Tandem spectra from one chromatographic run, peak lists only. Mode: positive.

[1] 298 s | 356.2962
115.0734 22
195.1720 37
221.1176 20
254.2487 35
255.2478 21
295.1856 26
297.2048 100
319.2168 21
336.8986 27
339.9261 29

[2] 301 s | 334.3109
111.0802 51
117.0715 50
165.0793 58
223.0895 55
227.1263 52
273.9918 53
280.2630 45
281.1499 59
316.2820 100
332.1596 62

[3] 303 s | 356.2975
129.9955 56
213.1910 45
249.1927 46
260.1165 43
267.0694 46
292.0925 48
293.2057 46
297.2037 69
308.1498 46
354.1683 100

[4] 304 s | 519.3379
122.0369 40
285.1686 40
294.9531 39
354.1088 55
499.2653 52
501.3257 100
507.5164 43
516.2795 46
517.2305 60
517.3082 82

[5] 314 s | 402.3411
99.0463 83
144.0995 90
145.0495 73
199.8571 73
219.8970 78
223.1551 72
228.1323 68
257.1785 70
283.1290 77
331.1592 100

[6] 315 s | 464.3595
195.1113 81
227.1744 81
233.1248 76
275.1230 78
324.0346 92
324.1241 73
343.9222 73
404.2286 67
461.4016 73
462.3202 100

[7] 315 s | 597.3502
177.1188 20
208.0936 20
223.0867 20
255.1018 20
268.2740 20
393.3101 20
550.3184 22
589.3522 35
595.3400 100
597.3518 47

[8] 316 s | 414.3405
119.0829 100
143.8106 34
219.9442 34
258.0984 34
288.6877 40
327.2919 31
395.2187 34
408.1270 39
412.2944 52
412.3503 61

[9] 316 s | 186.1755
102.9157 62
128.1100 54
142.1235 100
145.1022 48
170.0823 48
172.1466 47
172.2066 11
184.1211 49

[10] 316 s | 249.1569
140.8477 84
144.0589 54
150.0629 81
189.9094 76
191.0795 100
205.1412 68
208.1335 70
209.0475 54
214.1422 65
233.1187 54

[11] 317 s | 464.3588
100.0470 60
145.1070 75
169.1259 65
213.0981 61
239.1621 100
287.1412 75
353.2068 75
354.1799 66
363.0813 75
462.2870 61

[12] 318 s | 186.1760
90.9520 87
120.9664 100
141.9576 39
145.9256 87
156.1423 74
170.0797 76
178.1327 83

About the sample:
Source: Homo sapiens
MS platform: maXis
Study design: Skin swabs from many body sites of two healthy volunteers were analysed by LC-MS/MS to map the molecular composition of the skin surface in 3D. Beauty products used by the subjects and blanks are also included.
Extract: ethanol-water (1:1)
Material: skin swab
Clinical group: healthy
Method: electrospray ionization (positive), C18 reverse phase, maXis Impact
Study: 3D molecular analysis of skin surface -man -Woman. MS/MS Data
